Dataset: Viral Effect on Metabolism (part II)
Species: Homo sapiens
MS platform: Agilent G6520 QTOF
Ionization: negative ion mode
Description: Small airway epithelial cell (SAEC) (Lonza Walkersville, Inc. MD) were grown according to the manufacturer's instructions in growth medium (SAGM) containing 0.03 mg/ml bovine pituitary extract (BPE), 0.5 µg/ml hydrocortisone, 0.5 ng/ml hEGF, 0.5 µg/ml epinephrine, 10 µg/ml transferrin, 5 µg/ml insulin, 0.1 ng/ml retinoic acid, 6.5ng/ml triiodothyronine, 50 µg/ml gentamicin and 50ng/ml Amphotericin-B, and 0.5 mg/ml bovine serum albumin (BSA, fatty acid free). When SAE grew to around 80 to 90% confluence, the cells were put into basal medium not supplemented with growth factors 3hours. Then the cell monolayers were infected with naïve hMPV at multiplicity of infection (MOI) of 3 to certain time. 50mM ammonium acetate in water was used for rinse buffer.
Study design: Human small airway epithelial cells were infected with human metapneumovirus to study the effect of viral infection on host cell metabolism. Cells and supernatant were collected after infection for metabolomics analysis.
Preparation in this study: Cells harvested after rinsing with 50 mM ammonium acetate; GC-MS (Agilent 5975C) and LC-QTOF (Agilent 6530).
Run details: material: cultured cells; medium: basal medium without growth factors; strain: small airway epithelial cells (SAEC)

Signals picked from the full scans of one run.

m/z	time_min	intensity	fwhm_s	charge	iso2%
558.318	2.71	1.9e3	9	1	-
403.133	2.71	1.6e3	58	-	-
271.030	2.71	1.5e3	9	-	-
424.114	2.71	1.3e3	52	-	-
694.955	2.73	3.3e3	12	-	-
283.031	2.73	2.2e3	34	-	-
530.160	2.73	1.8e3	13	-	-
302.065	2.73	1.6e3	16	-	-
394.974	2.75	2.4e3	10	-	-
431.098	2.75	1.3e3	7	-	-
263.049	2.75	1.2e3	22	-	-
361.008	2.75	1.2e3	22	-	-
243.063	2.76	2.8e3	39	-	-
564.397	2.76	2.0e3	10	-	-
580.964	2.76	1.5e3	21	-	-
872.405	2.76	1.4e3	6	-	-
644.958	2.78	3.0e3	20	-	-
380.976	2.78	2.9e3	41	-	-
848.406	2.78	2.6e3	10	1	-
405.107	2.78	1.9e3	37	-	-
381.081	2.78	1.9e3	25	-	-
279.037	2.78	1.9e3	30	-	-
530.967	2.78	1.7e3	34	-	-
819.520	2.80	3.4e3	7	1	-
394.977	2.80	2.0e3	5	-	-
659.507	2.80	1.9e3	10	-	-
275.105	2.80	1.7e3	13	-	-
824.549	2.81	3.5e3	8	-	-
594.962	2.81	2.7e3	24	-	-
562.384	2.81	1.5e3	8	-	-
1139.647	2.81	1.4e3	8	1	-
326.110	2.83	3.5e3	41	-	-
544.965	2.83	2.5e3	37	-	-
528.275	2.83	2.0e3	9	-	-
1141.663	2.83	1.4e3	9	1	-
1137.631	2.83	1.2e3	9	-	-
494.968	2.85	2.8e3	37	-	-
1113.633	2.85	2.7e3	10	1	-
480.970	2.88	2.0e3	29	-	-
339.197	2.88	1.2e3	20	-	-
1087.619	2.90	3.5e3	11	1	-
530.319	2.90	3.5e3	10	1	-
741.473	2.90	3.4e3	10	-	-
759.517	2.90	1.9e3	10	1	-
138.020	2.90	1.2e3	35	-	-
409.262	2.91	3.9e3	8	1	-
453.284	2.91	2.7e3	12	-	-
497.312	2.91	1.7e3	6	-	-
192.069	2.91	1.2e3	55	-	-
287.100	2.93	1.7e3	61	-	-
528.302	2.93	1.6e3	10	-	-
439.082	2.93	1.3e3	22	-	-
181.065	2.93	1.3e3	18	-	-
130.063	2.93	1.2e3	30	-	-
806.430	2.95	3.0e3	14	-	-
504.302	2.95	2.3e3	11	-	-
439.272	2.95	2.2e3	7	-	-
483.297	2.95	1.8e3	9	-	-
353.141	2.95	1.2e3	4	-	-
395.247	2.96	3.6e3	9	-	-
335.224	2.96	2.6e3	8	-	-
444.972	2.96	2.6e3	35	-	-
693.467	2.96	2.5e3	18	1	-
430.974	2.96	2.3e3	39	-	-
1117.662	2.96	1.9e3	17	1	-
221.021	2.96	1.5e3	15	-	-
601.360	2.96	1.3e3	9	-	-
302.069	2.96	1.3e3	16	-	-
513.308	2.98	4.1e3	9	1	-
351.221	2.98	3.8e3	10	-	-
691.453	2.98	2.9e3	15	1	-
426.257	2.98	2.8e3	11	-	-
557.334	2.98	2.2e3	11	-	-
526.290	2.98	1.4e3	14	-	-
692.451	2.98	1.3e3	13	-	-
527.315	2.98	1.3e3	7	-	-
822.422	3.00	2.8e3	13	1	-
804.415	3.00	2.1e3	13	1	-
330.980	3.01	3.8e3	43	-	-
679.321	3.01	2.6e3	8	1	-
723.345	3.01	1.9e3	10	-	-
844.406	3.01	1.9e3	13	1	-
663.327	3.01	1.6e3	8	-	-
716.519	3.01	1.4e3	24	-	-
377.229	3.03	3.4e3	6	-	-
394.974	3.03	2.6e3	30	-	-
842.395	3.03	1.3e3	12	-	-
455.268	3.03	1.3e3	9	-	-
368.977	3.05	1.8e3	9	-	-
411.241	3.05	1.6e3	4	-	-
529.304	3.05	1.4e3	12	-	-
438.294	3.06	3.0e3	13	-	-
367.211	3.06	3.0e3	11	-	-
485.278	3.06	2.8e3	11	1	-
529.298	3.06	1.6e3	11	-	-
794.395	3.06	1.4e3	12	-	-
472.179	3.08	2.8e3	37	-	-
323.193	3.08	2.7e3	4	-	-
485.281	3.08	2.6e3	8	1	-
344.980	3.08	2.3e3	46	-	-
181.069	3.08	1.5e3	8	-	-
818.581	3.08	1.3e3	31	1	-
185.152	3.08	1.2e3	27	-	-
581.512	3.10	2.0e3	10	1	-
483.132	3.10	1.8e3	28	-	-
503.160	3.10	1.7e3	36	-	-
257.047	3.10	1.7e3	54	-	-
361.004	3.10	1.3e3	16	-	-
280.984	3.11	4.3e3	48	-	-
401.055	3.11	2.9e3	18	-	-
695.317	3.11	2.7e3	10	1	-
792.379	3.11	1.9e3	15	1	-
176.984	3.11	1.6e3	37	-	-
294.983	3.11	1.4e3	28	-	-
165.022	3.11	1.3e3	65	-	-
474.261	3.13	2.1e3	16	-	-
344.117	3.13	1.9e3	53	-	-
651.291	3.15	3.0e3	9	1	-
363.219	3.15	1.9e3	6	-	-
271.032	3.16	1.3e3	7	-	-
428.240	3.16	1.3e3	15	-	-
289.073	3.16	1.3e3	49	-	-
395.388	3.18	2.1e3	13	1	-
201.036	3.18	1.7e3	36	-	-
607.376	3.18	1.5e3	56	1	-
448.258	3.18	1.5e3	35	-	-
316.118	3.18	1.4e3	34	-	-
421.403	3.18	1.3e3	10	-	-
365.102	3.20	2.1e3	65	-	-
393.372	3.23	4.2e3	11	1	-
681.313	3.23	1.7e3	8	-	-
250.145	3.25	2.2e3	10	-	-
381.085	3.25	2.0e3	22	-	-
294.985	3.25	1.3e3	9	-	-
530.158	3.26	1.6e3	9	-	-
361.007	3.26	1.3e3	28	-	-
365.263	3.28	1.6e3	8	-	-
391.356	3.28	1.5e3	8	-	-
201.038	3.28	1.4e3	21	-	-
460.239	3.30	3.2e3	6	-	-
183.013	3.31	3.6e3	19	-	-
275.105	3.31	2.0e3	46	-	-
351.096	3.33	1.5e3	60	-	-
244.985	3.33	1.4e3	12	-	-
180.991	3.35	4.2e3	48	-	-
287.102	3.35	1.9e3	15	-	-
170.080	3.35	1.8e3	24	-	-
116.963	3.35	1.8e3	62	-	-
95.014	3.35	1.6e3	61	-	-
447.248	3.35	1.3e3	6	-	-
226.079	3.35	1.2e3	15	-	-
446.225	3.36	3.2e3	12	-	-
342.272	3.36	1.9e3	8	-	-
254.075	3.36	1.4e3	30	-	-
339.326	3.38	3.5e3	11	1	-
212.087	3.38	3.0e3	12	-	-
363.325	3.38	1.7e3	14	-	-
345.096	3.38	1.2e3	16	-	-
494.181	3.40	4.1e3	19	-	-
130.993	3.41	3.7e3	52	-	-
530.161	3.41	2.5e3	58	1	-
307.155	3.41	1.6e3	14	-	-
194.988	3.41	1.6e3	36	-	-
327.255	3.41	1.4e3	4	-	-
528.161	3.43	2.7e3	46	-	-
413.127	3.45	3.7e3	72	-	-
398.119	3.45	3.6e3	51	-	-
639.270	3.45	3.2e3	11	1	-
473.204	3.45	3.2e3	51	-	-
299.152	3.45	2.7e3	11	-	-
325.303	3.45	1.5e3	6	-	-
405.110	3.45	1.4e3	8	-	-
356.173	3.46	3.8e3	46	1	-
400.115	3.46	3.0e3	36	-	-
132.015	3.46	1.5e3	29	-	-
334.143	3.46	1.4e3	54	-	-
432.256	3.46	1.3e3	8	-	-
313.236	3.48	2.5e3	12	-	-
432.209	3.48	2.0e3	9	-	-
214.051	3.48	1.5e3	56	-	-
370.279	3.48	1.4e3	12	-	-
324.153	3.50	1.3e3	20	-	-
333.279	3.51	2.3e3	12	-	-
335.294	3.51	1.6e3	12	-	-
329.265	3.53	3.4e3	8	-	-
184.059	3.53	2.1e3	31	-	-
181.066	3.55	2.8e3	42	-	-
912.567	3.55	2.5e3	13	-	-
216.037	3.55	2.4e3	64	-	-
325.280	3.55	1.9e3	5	-	-
1026.625	3.55	1.6e3	14	1	-
907.532	3.55	1.2e3	17	-	-
909.547	3.56	3.3e3	17	1	-
310.281	3.56	2.6e3	14	-	-
910.545	3.56	1.7e3	7	-	-
273.102	3.56	1.2e3	6	-	-
121.031	3.58	1.6e3	8	-	-
899.583	3.58	1.4e3	7	1	94
309.161	3.58	1.3e3	8	-	-
911.563	3.60	4.0e3	15	1	-
